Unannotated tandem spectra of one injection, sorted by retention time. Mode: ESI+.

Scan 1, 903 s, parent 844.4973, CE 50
mass;RelativeIntensity
510.9080;76
580.0837;81
767.4440;100

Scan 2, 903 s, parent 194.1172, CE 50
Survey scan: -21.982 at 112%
mass;RelativeIntensity
54.0432;17
58.0653;24
107.0495;25
135.0442;100
194.1183;62

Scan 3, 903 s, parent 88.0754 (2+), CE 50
mass;RelativeIntensity
41.6839;8
42.0339;9
43.0178;27
55.2197;9
70.0651;62
88.0757;100
129.9625;9

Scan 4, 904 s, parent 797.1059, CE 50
mass;RelativeIntensity
445.2074;40
467.1884;40
538.2229;32
553.3113;67
654.3591;79
656.3674;38
693.3829;29
767.4430;100
768.4351;42
772.4263;35

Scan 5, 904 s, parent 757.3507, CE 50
mass;RelativeIntensity
654.3600;100
747.7333;66
755.6171;70
757.3553;80

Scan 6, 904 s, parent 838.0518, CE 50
mass;RelativeIntensity
94.4928;34
110.0716;100
131.0042;37
268.1424;38
360.4899;35

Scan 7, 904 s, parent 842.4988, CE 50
mass;RelativeIntensity
654.3573;100

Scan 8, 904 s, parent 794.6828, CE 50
mass;RelativeIntensity
464.1431;100

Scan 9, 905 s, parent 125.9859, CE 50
mass;RelativeIntensity
50.9951;36
77.1120;33
84.9597;70
108.0445;100

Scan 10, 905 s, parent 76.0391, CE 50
mass;RelativeIntensity
41.3491;100
42.6310;64
49.4421;66
49.7099;65
53.9217;82
57.0985;68
59.6528;72
76.0399;84

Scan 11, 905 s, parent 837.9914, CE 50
mass;RelativeIntensity
89.9103;55
110.0713;100
112.9316;50
146.1109;52
251.0300;59

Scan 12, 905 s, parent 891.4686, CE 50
mass;RelativeIntensity
553.3068;48
554.2830;31
637.3267;32
654.3604;100
655.3618;50
693.3646;34
749.4515;38
767.4393;97
768.4472;36
886.4587;35

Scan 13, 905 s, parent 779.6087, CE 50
mass;RelativeIntensity
462.9608;82
471.9256;100
477.6320;99
497.4684;88
516.2386;83
555.6439;83
631.6729;98
656.9434;99
728.5645;87
764.0534;98

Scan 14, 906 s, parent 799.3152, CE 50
mass;RelativeIntensity
469.0904;73
485.1422;80
513.7045;76
519.8202;73
544.1693;85
603.6570;75
650.8479;87
654.3718;89
718.7762;80
783.3860;100

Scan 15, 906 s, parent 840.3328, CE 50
mass;RelativeIntensity
421.7134;74
435.9248;76
465.1917;71
495.0460;82
558.9302;82
561.2994;73
591.8619;69
643.1481;79
766.3961;100
834.4215;86

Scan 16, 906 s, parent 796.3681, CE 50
mass;RelativeIntensity
472.2517;99
540.7025;83
659.4345;87
767.4366;100

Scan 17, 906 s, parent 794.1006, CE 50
mass;RelativeIntensity
481.0029;100

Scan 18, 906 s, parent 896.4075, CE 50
mass;RelativeIntensity
415.1505;87
728.4192;86
737.2100;82
878.9827;100

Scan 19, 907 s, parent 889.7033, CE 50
mass;RelativeIntensity
654.3639;98
737.3749;100
799.6874;91

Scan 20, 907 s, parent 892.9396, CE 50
mass;RelativeIntensity
654.3613;100
655.3615;59
767.4413;71
831.4625;65
832.2994;49

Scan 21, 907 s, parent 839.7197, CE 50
mass;RelativeIntensity
110.0711;100
120.0811;58
129.1022;24
136.0758;28

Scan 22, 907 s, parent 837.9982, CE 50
mass;RelativeIntensity
94.8841;31
110.0712;100
258.8283;36
407.0429;33
452.7624;33

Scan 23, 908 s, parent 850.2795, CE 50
mass;RelativeIntensity
850.3979;100
989.5331;70
1152.0054;81
1404.4153;74

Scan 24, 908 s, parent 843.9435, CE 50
mass;RelativeIntensity
467.1930;63
553.3094;71
654.3577;100
655.3679;72
767.4466;68
820.4904;59

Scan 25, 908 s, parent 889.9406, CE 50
mass;RelativeIntensity
497.2174;45
524.2471;59
553.3056;51
638.3417;44
654.3639;76
749.4354;62
767.4473;100
795.3940;51
820.4749;55
861.2164;45

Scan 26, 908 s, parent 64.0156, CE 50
mass;RelativeIntensity
57.1311;100

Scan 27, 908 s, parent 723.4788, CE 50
mass;RelativeIntensity
411.9088;98
413.2443;96
449.2697;81
516.1878;82
592.3224;100
595.0783;94
607.7422;90
636.0292;92
639.5157;98
675.4750;79

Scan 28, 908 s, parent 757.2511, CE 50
mass;RelativeIntensity
654.3554;100
693.3817;34

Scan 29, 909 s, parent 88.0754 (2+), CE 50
mass;RelativeIntensity
43.0179;23
70.0650;50
71.0491;9
71.9175;9
81.8585;10
88.0755;100
105.6622;9
110.1481;9
118.8532;10
145.4805;9

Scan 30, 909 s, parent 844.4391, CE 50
mass;RelativeIntensity
769.4591;100

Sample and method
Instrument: Thermo Orbitrap Exploris 240
Run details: run type: pooled QC; material: Red blood cells; chromatography: HILIC; Atlantis Premier BEH Z-HILIC (100 x 2.1mm, 1.7um)
Study: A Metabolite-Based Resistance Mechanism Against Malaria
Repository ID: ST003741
